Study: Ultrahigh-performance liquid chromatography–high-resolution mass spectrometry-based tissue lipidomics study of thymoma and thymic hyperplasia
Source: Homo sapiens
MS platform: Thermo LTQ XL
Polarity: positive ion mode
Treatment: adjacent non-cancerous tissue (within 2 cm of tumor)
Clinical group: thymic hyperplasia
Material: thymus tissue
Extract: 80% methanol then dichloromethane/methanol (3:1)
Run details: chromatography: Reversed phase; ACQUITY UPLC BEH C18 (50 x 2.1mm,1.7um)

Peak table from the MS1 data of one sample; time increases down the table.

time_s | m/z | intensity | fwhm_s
100 | 310.301 | 2.4e4 | 11
101 | 522.440 | 1.4e4 | 10
102 | 102.091 | 3.7e4 | 92
103 | 282.274 | 1.3e4 | 3
103 | 198.306 | 1.1e4 | 5
105 | 336.326 | 5.3e4 | 8
105 | 645.628 | 3.0e4 | 7
106 | 490.424 | 1.6e4 | 11
106 | 486.336 | 1.2e4 | 18
106 | 1001.878 | 1.1e4 | 8
107 | 172.133 | 1.1e4 | 86
107 | 198.309 | 1.1e4 | 5
109 | 121.122 | 1.0e5 | 16
113 | 368.425 | 1.2e4 | 9
116 | 162.113 | 1.1e4 | 40
120 | 934.641 | 5.8e4 | 10
122 | 170.066 | 4.4e4 | 55
125 | 138.055 | 5.6e4 | 63
125 | 115.123 | 2.4e4 | 150
133 | 137.046 | 1.4e4 | 28
133 | 484.435 | 1.2e4 | 11
134 | 214.090 | 1.1e4 | 142
137 | 171.992 | 9.3e3 | 43
138 | 121.122 | 8.4e4 | 9
141 | 436.341 | 2.4e4 | 39
142 | 174.160 | 1.0e5 | 101
142 | 125.107 | 3.3e4 | 194
142 | 130.159 | 2.9e4 | 187
142 | 410.318 | 2.4e4 | 9
145 | 516.425 | 1.3e4 | 11
145 | 488.393 | 1.0e4 | 19
146 | 238.144 | 3.4e4 | 200
149 | 109.076 | 1.0e4 | 39
150 | 125.986 | 4.9e4 | 137
151 | 121.122 | 9.7e4 | 30
151 | 142.026 | 1.1e4 | 141
154 | 475.356 | 9.1e3 | 9
154 | 384.356 | 8.9e3 | 19
156 | 647.645 | 4.1e4 | 12
156 | 623.644 | 3.2e4 | 7
156 | 621.628 | 1.7e4 | 11
156 | 360.323 | 1.2e4 | 9
156 | 329.353 | 9.4e3 | 8
160 | 398.344 | 2.5e4 | 6
163 | 383.399 | 1.7e4 | 29
166 | 118.086 | 9.8e4 | 8
170 | 670.468 | 9.9e4 | 10
170 | 151.035 | 2.3e4 | 121
175 | 424.333 | 2.1e4 | 10
179 | 138.055 | 5.6e4 | 55
179 | 265.008 | 1.2e4 | 151
179 | 384.336 | 1.1e4 | 53
179 | 384.357 | 9.7e3 | 9
180 | 170.066 | 4.6e4 | 202
181 | 121.122 | 9.0e4 | 16
181 | 171.149 | 7.3e4 | 124
182 | 144.102 | 9.5e3 | 6
191 | 570.442 | 3.8e4 | 13
193 | 174.160 | 9.3e4 | 26
193 | 184.073 | 4.6e4 | 133
193 | 111.091 | 3.1e4 | 225
193 | 536.502 | 1.9e4 | 30
199 | 132.102 | 9.9e4 | 7
202 | 429.393 | 1.0e4 | 8
202 | 384.358 | 8.9e3 | 37
205 | 138.055 | 5.6e4 | 12
206 | 121.122 | 9.0e4 | 16
206 | 556.528 | 1.7e4 | 12
211 | 103.122 | 3.6e4 | 194
218 | 670.468 | 9.7e4 | 8
218 | 429.415 | 1.0e4 | 8
225 | 187.126 | 1.5e4 | 182
227 | 132.102 | 9.6e4 | 15
227 | 114.091 | 9.7e3 | 106
229 | 174.160 | 9.1e4 | 29
229 | 429.374 | 1.7e4 | 6
229 | 448.390 | 1.6e4 | 9
230 | 121.122 | 9.3e4 | 14
232 | 121.122 | 9.7e4 | 4
232 | 171.149 | 7.3e4 | 33
233 | 332.331 | 1.1e4 | 183
234 | 304.300 | 3.3e4 | 200
234 | 384.358 | 1.0e4 | 46
236 | 431.351 | 5.8e4 | 7
237 | 476.409 | 7.0e4 | 7
237 | 384.334 | 1.1e4 | 6
241 | 123.055 | 5.2e4 | 106
242 | 788.541 | 1.2e4 | 12
242 | 452.383 | 1.1e4 | 39
243 | 174.160 | 9.3e4 | 75
243 | 138.055 | 6.1e4 | 155
251 | 512.481 | 1.4e4 | 8
252 | 384.336 | 1.1e4 | 43
253 | 132.102 | 9.7e4 | 19
253 | 198.311 | 9.2e3 | 7
254 | 358.368 | 2.7e4 | 131
255 | 462.146 | 8.1e4 | 9
256 | 171.149 | 7.5e4 | 111
259 | 804.553 | 5.5e4 | 29
262 | 900.558 | 1.8e4 | 9
263 | 698.499 | 1.0e5 | 7
264 | 429.416 | 1.4e4 | 5
264 | 198.308 | 9.2e3 | 25
265 | 437.344 | 9.1e3 | 132
266 | 838.557 | 9.6e3 | 19
267 | 516.424 | 9.1e3 | 11
269 | 116.143 | 4.2e4 | 194
270 | 113.107 | 3.4e4 | 198
271 | 184.170 | 2.0e4 | 205
271 | 402.349 | 1.2e4 | 7
271 | 778.536 | 1.1e4 | 13
272 | 429.374 | 1.0e4 | 16
273 | 854.570 | 1.0e5 | 8
274 | 436.341 | 4.0e4 | 135
275 | 429.392 | 1.0e4 | 26
278 | 279.160 | 5.4e4 | 210
278 | 443.394 | 1.2e4 | 32
279 | 428.365 | 4.1e4 | 10
280 | 198.312 | 8.9e3 | 17
281 | 678.506 | 3.0e4 | 9
281 | 457.435 | 2.9e4 | 103
283 | 132.102 | 1.0e5 | 98
284 | 242.176 | 9.3e3 | 19
286 | 703.566 | 5.9e4 | 9
287 | 123.055 | 4.5e4 | 79
288 | 198.307 | 8.9e3 | 9
291 | 788.543 | 3.8e4 | 9
292 | 584.560 | 1.4e4 | 10
294 | 429.420 | 1.0e4 | 44
296 | 900.559 | 5.1e4 | 10
297 | 427.389 | 1.3e4 | 79
298 | 767.686 | 1.6e4 | 9
299 | 726.530 | 3.5e4 | 7
299 | 1175.700 | 1.1e4 | 6
299 | 198.311 | 1.0e4 | 7
300 | 698.500 | 1.0e5 | 6
300 | 1170.747 | 3.6e4 | 7
300 | 128.194 | 2.5e4 | 5
300 | 273.254 | 1.0e4 | 34
301 | 790.559 | 6.0e4 | 10
303 | 804.554 | 9.4e4 | 6
303 | 728.521 | 1.6e4 | 10
303 | 833.577 | 1.4e4 | 8
303 | 734.567 | 1.2e4 | 18
304 | 704.523 | 9.2e4 | 16
304 | 675.675 | 2.9e4 | 12
304 | 774.564 | 1.4e4 | 9
304 | 672.540 | 1.3e4 | 6
304 | 783.571 | 1.2e4 | 7
305 | 355.368 | 2.7e4 | 10
305 | 780.591 | 9.6e3 | 9
306 | 382.332 | 2.4e4 | 34
306 | 223.149 | 1.1e4 | 11
307 | 231.971 | 2.1e4 | 8
307 | 336.326 | 1.6e4 | 11
307 | 808.512 | 1.2e4 | 11
307 | 831.598 | 1.1e4 | 8
307 | 384.935 | 1.1e4 | 9
307 | 287.074 | 1.1e4 | 9
307 | 283.019 | 1.0e4 | 12
307 | 383.400 | 9.4e3 | 8
307 | 487.039 | 8.9e3 | 13
308 | 422.303 | 9.8e4 | 8
308 | 250.956 | 8.7e4 | 9
308 | 105.042 | 5.2e4 | 7
308 | 360.324 | 2.6e4 | 7
308 | 259.966 | 2.6e4 | 8
308 | 384.337 | 2.5e4 | 10
308 | 412.378 | 2.5e4 | 17
308 | 434.323 | 2.1e4 | 8
308 | 265.008 | 1.9e4 | 8
308 | 267.983 | 1.7e4 | 11
308 | 356.352 | 1.6e4 | 11
308 | 428.388 | 1.6e4 | 8
308 | 386.377 | 1.4e4 | 4
308 | 251.144 | 1.3e4 | 19
308 | 409.017 | 1.1e4 | 9
308 | 428.336 | 1.0e4 | 5
308 | 438.346 | 9.8e3 | 7
308 | 780.525 | 9.6e3 | 8
308 | 384.357 | 2.6e4 | 13
308 | 814.557 | 2.1e4 | 10
308 | 274.018 | 1.2e4 | 8
309 | 431.352 | 5.8e4 | 7
310 | 806.535 | 5.2e4 | 10
310 | 806.521 | 2.0e4 | 4
310 | 433.367 | 1.5e4 | 7
310 | 200.178 | 1.4e4 | 12
310 | 806.450 | 1.0e4 | 12
310 | 422.762 | 9.8e3 | 8
310 | 238.095 | 9.2e3 | 47
311 | 705.525 | 3.6e4 | 16
311 | 828.550 | 3.0e4 | 5
311 | 198.313 | 2.1e4 | 7
311 | 792.552 | 1.7e4 | 12
311 | 815.560 | 1.3e4 | 10
311 | 476.409 | 1.3e4 | 10
311 | 962.529 | 9.7e3 | 5
311 | 790.579 | 9.4e3 | 16
311 | 225.149 | 9.1e3 | 10
312 | 677.559 | 5.3e4 | 13
312 | 201.645 | 1.6e4 | 10
313 | 429.373 | 6.4e4 | 14
313 | 807.601 | 3.3e4 | 9
313 | 756.579 | 1.1e4 | 10
314 | 806.651 | 1.9e4 | 10
314 | 806.480 | 1.5e4 | 4
315 | 834.590 | 3.7e4 | 8
315 | 807.543 | 1.9e4 | 8
315 | 738.506 | 1.8e4 | 11
315 | 806.488 | 1.6e4 | 9
315 | 338.333 | 1.2e4 | 16
315 | 554.513 | 1.0e4 | 9
316 | 584.560 | 5.3e4 | 8
316 | 783.562 | 3.3e4 | 10
317 | 840.572 | 2.0e4 | 11
317 | 881.514 | 9.7e3 | 10
318 | 200.175 | 1.4e4 | 12
318 | 929.494 | 9.4e3 | 8
319 | 116.143 | 4.5e4 | 38
319 | 780.580 | 1.7e4 | 17
319 | 429.394 | 1.4e4 | 14
319 | 437.345 | 9.4e3 | 28
320 | 816.573 | 2.3e4 | 11
322 | 907.529 | 9.1e3 | 9
322 | 100.399 | 1.2e4 | 7
323 | 721.585 | 5.1e4 | 8
323 | 100.288 | 4.3e4 | 11
323 | 692.521 | 3.2e4 | 8
323 | 111.091 | 2.7e4 | 35
323 | 115.123 | 2.0e4 | 33
323 | 903.604 | 1.2e4 | 6
323 | 230.175 | 1.1e4 | 22
323 | 689.592 | 1.0e4 | 8
324 | 384.337 | 1.8e4 | 27
325 | 782.536 | 5.1e4 | 9
325 | 782.596 | 4.6e4 | 14
325 | 782.517 | 2.2e4 | 11
325 | 783.619 | 1.1e4 | 12
328 | 338.334 | 1.5e4 | 5
328 | 195.645 | 1.1e4 | 13
328 | 807.541 | 1.1e4 | 4
329 | 436.341 | 3.8e4 | 32
329 | 782.543 | 3.8e4 | 11
329 | 782.607 | 3.7e4 | 9
329 | 664.527 | 9.8e3 | 9
330 | 113.107 | 3.0e4 | 50
330 | 198.313 | 1.9e4 | 10
330 | 273.254 | 1.4e4 | 39
330 | 1155.729 | 1.1e4 | 22
330 | 814.536 | 9.9e3 | 11
331 | 882.599 | 6.0e4 | 9
331 | 228.196 | 3.2e4 | 171
331 | 715.574 | 1.9e4 | 12
331 | 816.589 | 1.5e4 | 8
331 | 810.599 | 1.4e4 | 13
332 | 852.559 | 8.3e4 | 10
332 | 832.612 | 1.5e4 | 16
332 | 782.505 | 1.1e4 | 11
333 | 782.608 | 2.0e4 | 24
333 | 756.596 | 1.3e4 | 14
333 | 338.330 | 1.1e4 | 17
333 | 832.554 | 9.6e3 | 7
334 | 104.107 | 2.7e4 | 38
334 | 125.107 | 2.4e4 | 38
335 | 130.159 | 2.5e4 | 32
335 | 719.540 | 1.1e4 | 27
336 | 928.589 | 5.0e4 | 14
336 | 756.588 | 1.9e4 | 21
336 | 427.389 | 1.7e4 | 49
336 | 652.448 | 1.7e4 | 8
336 | 784.510 | 1.5e4 | 20
336 | 624.416 | 1.4e4 | 7
336 | 815.559 | 1.1e4 | 11
337 | 788.541 | 3.2e4 | 10
337 | 810.526 | 2.9e4 | 19
337 | 791.539 | 1.4e4 | 7
337 | 738.507 | 6.1e4 | 10
337 | 784.596 | 1.0e4 | 13
337 | 566.550 | 1.0e4 | 12
337 | 540.555 | 9.8e3 | 6
337 | 783.609 | 9.3e3 | 10
338 | 814.556 | 1.7e4 | 12
339 | 794.568 | 7.7e4 | 10
339 | 457.435 | 2.4e4 | 35
339 | 782.539 | 2.1e4 | 11
339 | 429.393 | 1.3e4 | 29
340 | 630.508 | 1.1e4 | 9
340 | 834.526 | 1.0e4 | 18
341 | 822.599 | 2.0e4 | 11
341 | 785.591 | 1.2e4 | 11
342 | 200.182 | 1.6e4 | 9
342 | 443.395 | 1.1e4 | 43
343 | 369.352 | 5.9e4 | 20
343 | 631.496 | 3.3e4 | 8
343 | 586.437 | 3.2e4 | 8
343 | 756.578 | 2.5e4 | 5
343 | 384.357 | 2.4e4 | 30
343 | 429.415 | 1.6e4 | 35
343 | 783.551 | 1.2e4 | 5
343 | 494.492 | 1.1e4 | 7
344 | 756.526 | 1.7e4 | 16
344 | 823.602 | 1.4e4 | 11
345 | 772.527 | 3.0e4 | 12
346 | 790.573 | 4.4e4 | 8
346 | 718.537 | 2.8e4 | 24
346 | 756.512 | 9.0e3 | 13
347 | 740.558 | 7.6e4 | 11
347 | 842.588 | 2.0e4 | 8
347 | 762.518 | 1.3e4 | 11
347 | 836.542 | 1.3e4 | 18
347 | 833.609 | 1.1e4 | 6
347 | 806.499 | 1.0e4 | 7
347 | 696.494 | 9.7e3 | 11
348 | 370.355 | 1.3e4 | 22
349 | 384.361 | 1.6e4 | 29
349 | 808.535 | 9.8e3 | 5
350 | 786.527 | 3.3e4 | 22
350 | 806.523 | 2.5e4 | 12
350 | 384.336 | 2.3e4 | 5
350 | 807.616 | 2.2e4 | 10
350 | 806.504 | 1.9e4 | 10
350 | 808.625 | 1.9e4 | 7
350 | 828.549 | 1.8e4 | 12
350 | 782.539 | 1.8e4 | 11
350 | 806.631 | 1.7e4 | 9
350 | 732.544 | 1.7e4 | 13
350 | 200.179 | 1.1e4 | 8
350 | 338.334 | 8.9e3 | 16
351 | 714.506 | 4.0e4 | 13
351 | 718.582 | 1.1e4 | 8
352 | 201.645 | 1.2e4 | 11
352 | 820.582 | 9.6e3 | 15
353 | 790.539 | 5.6e4 | 10
353 | 790.558 | 4.3e4 | 10
353 | 1025.679 | 3.9e4 | 9
353 | 384.336 | 2.5e4 | 10
354 | 100.288 | 2.5e4 | 19
354 | 806.488 | 1.4e4 | 12
354 | 806.470 | 9.6e3 | 9
354 | 770.569 | 8.1e4 | 11
354 | 691.575 | 1.4e4 | 8
355 | 1024.676 | 6.6e4 | 8
355 | 554.477 | 4.5e4 | 7
355 | 103.111 | 3.6e4 | 144
355 | 722.511 | 3.2e4 | 12
356 | 102.091 | 6.0e4 | 138
356 | 746.511 | 3.2e4 | 8
356 | 767.687 | 2.1e4 | 23
356 | 200.184 | 1.4e4 | 4
356 | 582.508 | 9.9e3 | 7
357 | 806.547 | 3.0e4 | 6
358 | 189.102 | 3.2e4 | 7
358 | 356.316 | 1.0e4 | 18
360 | 890.574 | 4.2e4 | 9
360 | 555.545 | 2.4e4 | 5
360 | 750.562 | 1.3e4 | 11
360 | 832.629 | 1.0e4 | 11
361 | 492.476 | 1.9e4 | 7
361 | 532.469 | 9.5e3 | 7
363 | 703.968 | 1.1e4 | 4
363 | 841.522 | 9.1e3 | 13
364 | 703.513 | 7.9e4 | 13
364 | 703.672 | 4.7e4 | 14
364 | 703.990 | 1.2e4 | 8
365 | 773.537 | 7.9e4 | 13
365 | 703.502 | 6.4e4 | 11
365 | 891.577 | 1.7e4 | 11
365 | 1073.830 | 1.3e4 | 5
365 | 907.514 | 1.3e4 | 9
365 | 703.340 | 1.3e4 | 9
365 | 705.651 | 1.3e4 | 10
365 | 704.148 | 9.8e3 | 5
366 | 704.605 | 9.9e4 | 12
366 | 808.566 | 3.0e4 | 10
366 | 371.264 | 2.7e4 | 13
366 | 705.747 | 1.4e4 | 13
366 | 704.172 | 1.3e4 | 8
366 | 703.240 | 1.2e4 | 7
366 | 775.545 | 1.1e4 | 11
366 | 703.227 | 1.0e4 | 7
366 | 704.231 | 9.2e3 | 8
367 | 722.545 | 4.1e4 | 11
367 | 708.557 | 2.4e4 | 14
367 | 176.021 | 2.4e4 | 11
367 | 787.527 | 2.2e4 | 16
367 | 1067.837 | 2.2e4 | 6
367 | 176.147 | 2.0e4 | 15
367 | 704.441 | 1.8e4 | 5
367 | 1066.835 | 1.8e4 | 9
367 | 703.829 | 1.8e4 | 10
367 | 1066.851 | 1.7e4 | 10
367 | 703.282 | 1.7e4 | 8
367 | 703.333 | 1.7e4 | 13
367 | 703.925 | 1.2e4 | 10
367 | 703.980 | 1.1e4 | 7
367 | 704.138 | 1.0e4 | 8
367 | 704.001 | 1.0e4 | 11
367 | 709.028 | 9.9e3 | 11
367 | 704.044 | 9.6e3 | 10
